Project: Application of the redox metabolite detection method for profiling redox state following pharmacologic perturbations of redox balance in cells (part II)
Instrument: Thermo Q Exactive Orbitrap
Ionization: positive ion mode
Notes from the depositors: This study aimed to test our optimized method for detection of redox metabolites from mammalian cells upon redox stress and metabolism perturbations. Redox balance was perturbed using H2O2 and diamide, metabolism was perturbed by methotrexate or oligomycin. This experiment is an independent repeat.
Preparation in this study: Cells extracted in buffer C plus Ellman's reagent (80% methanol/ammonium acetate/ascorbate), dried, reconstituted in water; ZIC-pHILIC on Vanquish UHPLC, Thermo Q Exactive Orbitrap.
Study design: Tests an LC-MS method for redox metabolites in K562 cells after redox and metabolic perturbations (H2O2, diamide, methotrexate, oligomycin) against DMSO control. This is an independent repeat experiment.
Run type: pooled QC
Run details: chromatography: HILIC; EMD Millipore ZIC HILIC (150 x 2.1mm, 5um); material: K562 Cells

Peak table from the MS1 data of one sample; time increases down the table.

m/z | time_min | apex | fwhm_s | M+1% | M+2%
538.162 | 8.91 | 6.6e4 | 11 | - | -
230.026 | 8.91 | 5.6e4 | 11 | - | -
202.068 | 8.91 | 4.9e4 | 9 | - | -
308.217 | 8.91 | 3.7e4 | 15 | - | -
175.119 | 8.95 | 1.5e5 | 48 | - | -
184.045 | 8.95 | 1.2e5 | 11 | - | -
186.983 | 8.95 | 9.7e4 | 11 | - | -
316.187 | 8.95 | 9.5e4 | 13 | - | -
421.334 | 8.95 | 9.5e4 | 95 | - | -
325.143 | 8.95 | 9.0e4 | 45 | - | -
448.362 | 8.95 | 8.5e4 | 19 | - | -
142.035 | 8.95 | 6.5e4 | 11 | - | -
158.081 | 8.95 | 4.8e4 | 9 | - | -
165.051 | 8.98 | 1.9e5 | 9 | - | -
391.101 | 8.98 | 1.9e5 | 13 | - | -
192.039 | 8.98 | 1.9e5 | 13 | - | -
535.118 | 8.98 | 1.8e5 | 13 | 31 | -
180.978 | 8.98 | 1.7e5 | 19 | - | -
307.026 | 8.98 | 1.5e5 | 13 | - | -
414.140 | 8.98 | 1.1e5 | 11 | - | -
551.095 | 8.98 | 1.0e5 | 9 | - | -
451.302 | 8.98 | 9.5e4 | 9 | - | -
216.066 | 8.98 | 8.6e4 | 11 | - | -
557.101 | 8.98 | 8.4e4 | 9 | - | -
209.068 | 8.98 | 8.1e4 | 11 | - | -
357.063 | 8.98 | 7.8e4 | 35 | - | -
187.070 | 8.98 | 7.3e4 | 11 | - | -
140.002 | 8.98 | 7.3e4 | 9 | - | -
210.196 | 8.98 | 7.2e4 | 24 | - | -
194.032 | 8.98 | 6.7e4 | 11 | - | -
151.111 | 8.98 | 5.8e4 | 9 | - | -
221.063 | 8.98 | 5.6e4 | 9 | - | -
400.243 | 8.98 | 5.3e4 | 13 | - | -
310.310 | 8.98 | 4.8e4 | 9 | - | -
356.071 | 9.02 | 1.9e5 | 50 | - | -
445.164 | 9.02 | 1.4e5 | 17 | - | -
119.085 | 9.02 | 1.3e5 | 137 | - | -
125.090 | 9.02 | 1.2e5 | 54 | - | -
158.096 | 9.02 | 1.1e5 | 48 | - | -
263.073 | 9.02 | 1.0e5 | 9 | - | -
163.075 | 9.02 | 7.1e4 | 13 | - | -
611.182 | 9.02 | 6.7e4 | 22 | - | -
278.202 | 9.02 | 6.6e4 | 11 | - | -
178.122 | 9.02 | 6.5e4 | 15 | - | -
370.052 | 9.02 | 5.5e4 | 11 | - | -
98.984 | 9.02 | 5.2e4 | 11 | - | -
164.067 | 9.02 | 4.9e4 | 11 | - | -
209.076 | 9.02 | 4.4e4 | 13 | - | -
113.115 | 9.02 | 4.1e4 | 9 | - | -
399.249 | 9.05 | 6.3e4 | 15 | - | -
157.074 | 9.05 | 6.2e4 | 13 | - | -
125.037 | 9.05 | 6.0e4 | 13 | - | -
192.138 | 9.05 | 5.7e4 | 15 | - | -
166.107 | 9.05 | 5.2e4 | 11 | - | -
215.157 | 9.05 | 5.1e4 | 9 | - | -
215.223 | 9.09 | 1.7e5 | 41 | - | -
210.072 | 9.09 | 1.3e5 | 9 | - | -
428.275 | 9.09 | 9.9e4 | 19 | - | -
212.084 | 9.09 | 8.9e4 | 11 | - | -
125.071 | 9.09 | 8.4e4 | 45 | - | -
172.169 | 9.09 | 6.7e4 | 13 | - | -
123.117 | 9.09 | 5.8e4 | 19 | - | -
526.430 | 9.09 | 4.9e4 | 13 | - | -
169.133 | 9.09 | 4.8e4 | 15 | - | -
147.067 | 9.13 | 1.9e5 | 11 | - | -
316.054 | 9.13 | 1.8e5 | 9 | - | -
89.107 | 9.13 | 1.6e5 | 69 | - | -
147.065 | 9.13 | 1.4e5 | 11 | - | -
502.065 | 9.13 | 1.3e5 | 13 | - | -
170.092 | 9.13 | 1.2e5 | 41 | - | -
113.107 | 9.13 | 1.0e5 | 26 | - | -
73.790 | 9.13 | 8.9e4 | 15 | - | -
131.118 | 9.13 | 8.8e4 | 17 | - | -
198.128 | 9.13 | 8.5e4 | 45 | - | -
190.034 | 9.13 | 7.4e4 | 19 | - | -
195.101 | 9.13 | 7.3e4 | 50 | - | -
374.062 | 9.13 | 7.2e4 | 19 | - | -
272.171 | 9.13 | 7.0e4 | 9 | - | -
73.789 | 9.13 | 6.0e4 | 13 | - | -
208.045 | 9.13 | 5.8e4 | 17 | - | -
251.185 | 9.13 | 5.8e4 | 41 | - | -
128.107 | 9.13 | 4.5e4 | 9 | - | -
130.043 | 9.16 | 1.7e5 | 15 | - | -
159.117 | 9.16 | 1.2e5 | 39 | - | -
183.078 | 9.16 | 1.2e5 | 19 | - | -
214.099 | 9.16 | 1.1e5 | 22 | - | -
130.060 | 9.16 | 7.9e4 | 13 | - | -
438.378 | 9.16 | 5.0e4 | 9 | - | -
177.123 | 9.16 | 5.0e4 | 9 | - | -
308.027 | 9.16 | 4.3e4 | 6 | - | -
330.008 | 9.20 | 1.0e5 | 32 | - | -
345.009 | 9.20 | 9.6e4 | 17 | - | -
174.127 | 9.20 | 7.9e4 | 32 | - | -
484.106 | 9.20 | 6.9e4 | 13 | - | -
480.083 | 9.20 | 6.6e4 | 9 | - | -
127.020 | 9.20 | 5.7e4 | 9 | - | -
280.044 | 9.23 | 1.7e5 | 15 | - | -
130.089 | 9.23 | 1.7e5 | 15 | - | -
378.083 | 9.23 | 1.5e5 | 11 | - | -
146.980 | 9.23 | 1.4e5 | 48 | - | -
190.118 | 9.23 | 1.3e5 | 13 | - | -
291.639 | 9.23 | 1.1e5 | 11 | - | -
252.996 | 9.23 | 9.6e4 | 39 | - | -
550.064 | 9.23 | 9.6e4 | 17 | - | -
400.028 | 9.23 | 8.0e4 | 13 | - | -
465.014 | 9.27 | 1.9e5 | 11 | - | -
324.022 | 9.27 | 1.9e5 | 19 | - | -
240.035 | 9.27 | 1.7e5 | 13 | - | -
382.042 | 9.27 | 1.5e5 | 9 | - | -
368.081 | 9.27 | 1.5e5 | 11 | - | -
371.041 | 9.27 | 1.4e5 | 24 | - | -
159.029 | 9.27 | 1.4e5 | 11 | - | -
214.986 | 9.27 | 1.4e5 | 17 | - | -
119.085 | 9.27 | 1.3e5 | 39 | - | -
113.023 | 9.27 | 1.3e5 | 11 | - | -
256.012 | 9.27 | 1.3e5 | 26 | - | -
219.047 | 9.27 | 1.2e5 | 15 | - | -
142.021 | 9.27 | 1.1e5 | 11 | - | -
244.165 | 9.27 | 1.1e5 | 17 | - | -
230.027 | 9.27 | 1.1e5 | 9 | - | -
525.043 | 9.27 | 1.1e5 | 9 | - | -
108.011 | 9.27 | 1.0e5 | 13 | - | -
566.041 | 9.27 | 1.0e5 | 17 | - | -
199.009 | 9.27 | 9.2e4 | 11 | - | -
144.065 | 9.27 | 9.2e4 | 11 | - | -
400.243 | 9.27 | 9.1e4 | 13 | - | -
507.093 | 9.27 | 8.2e4 | 13 | - | -
157.074 | 9.27 | 7.7e4 | 15 | - | -
132.102 | 9.27 | 7.6e4 | 22 | - | -
120.055 | 9.27 | 7.1e4 | 26 | - | -
101.060 | 9.27 | 6.6e4 | 17 | - | -
150.000 | 9.27 | 6.5e4 | 13 | - | -
90.091 | 9.27 | 6.5e4 | 24 | - | -
193.133 | 9.27 | 4.9e4 | 22 | - | -
89.060 | 9.27 | 4.4e4 | 17 | - | -
204.043 | 9.30 | 1.7e5 | 24 | - | -
74.024 | 9.30 | 1.7e5 | 11 | - | -
334.196 | 9.30 | 1.6e5 | 17 | - | -
405.059 | 9.30 | 1.6e5 | 13 | - | -
88.039 | 9.30 | 1.6e5 | 11 | - | -
340.000 | 9.30 | 1.4e5 | 13 | - | -
134.058 | 9.30 | 1.3e5 | 9 | - | -
287.095 | 9.30 | 1.1e5 | 11 | - | -
377.038 | 9.30 | 1.1e5 | 19 | - | -
295.000 | 9.30 | 8.6e4 | 17 | - | -
346.017 | 9.30 | 7.6e4 | 13 | - | -
206.066 | 9.30 | 6.7e4 | 9 | - | -
420.001 | 9.30 | 5.6e4 | 9 | - | -
118.079 | 9.30 | 5.5e4 | 11 | - | -
227.175 | 9.30 | 5.3e4 | 22 | - | -
172.097 | 9.30 | 4.7e4 | 22 | - | -
416.067 | 9.34 | 1.4e5 | 22 | - | -
162.076 | 9.34 | 1.0e5 | 30 | - | -
236.072 | 9.34 | 8.7e4 | 24 | - | -
212.084 | 9.34 | 6.7e4 | 19 | - | -
347.039 | 9.34 | 6.0e4 | 17 | - | -
158.081 | 9.34 | 5.8e4 | 24 | - | -
141.091 | 9.34 | 5.2e4 | 22 | - | -
331.061 | 9.38 | 1.6e5 | 17 | - | -
376.042 | 9.38 | 1.4e5 | 22 | - | -
261.120 | 9.38 | 1.4e5 | 22 | - | -
353.043 | 9.38 | 9.4e4 | 11 | - | -
156.040 | 9.38 | 7.7e4 | 11 | - | -
522.036 | 9.38 | 7.2e4 | 11 | - | -
572.045 | 9.38 | 5.1e4 | 11 | - | -
438.378 | 9.38 | 4.4e4 | 17 | - | -
480.068 | 9.38 | 4.4e4 | 9 | - | -
172.060 | 9.38 | 3.9e4 | 9 | - | -
177.024 | 9.41 | 1.5e5 | 15 | - | -
190.071 | 9.41 | 1.5e5 | 13 | - | -
212.053 | 9.41 | 1.2e5 | 9 | - | -
537.041 | 9.41 | 8.1e4 | 22 | - | -
396.027 | 9.41 | 7.9e4 | 17 | - | -
367.999 | 9.41 | 7.1e4 | 11 | - | -
346.005 | 9.41 | 6.7e4 | 11 | - | -
297.039 | 9.41 | 4.4e4 | 13 | - | -
399.346 | 9.41 | 4.1e4 | 13 | - | -
149.117 | 9.41 | 4.0e4 | 15 | - | -
200.183 | 9.41 | 3.9e4 | 15 | - | -
287.221 | 9.41 | 3.4e4 | 13 | - | -
249.095 | 9.45 | 9.6e4 | 13 | - | -
531.088 | 9.45 | 8.6e4 | 11 | - | -
185.032 | 9.45 | 6.6e4 | 11 | - | -
333.176 | 9.45 | 6.3e4 | 11 | - | -
151.111 | 9.45 | 5.6e4 | 30 | - | -
399.019 | 9.45 | 5.1e4 | 9 | - | -
418.008 | 9.45 | 5.0e4 | 9 | - | -
226.158 | 9.45 | 5.0e4 | 11 | - | -
263.146 | 9.45 | 4.8e4 | 17 | - | -
123.117 | 9.45 | 4.6e4 | 17 | - | -
256.175 | 9.45 | 3.1e4 | 9 | - | -
130.142 | 9.48 | 1.3e5 | 113 | - | -
412.999 | 9.48 | 1.3e5 | 15 | - | -
595.035 | 9.48 | 9.7e4 | 15 | - | -
428.274 | 9.48 | 8.8e4 | 22 | - | -
214.032 | 9.48 | 6.6e4 | 15 | - | -
236.977 | 9.48 | 6.2e4 | 9 | - | -
553.070 | 9.48 | 6.1e4 | 15 | - | -
212.086 | 9.48 | 5.4e4 | 13 | - | -
220.133 | 9.48 | 5.4e4 | 11 | - | -
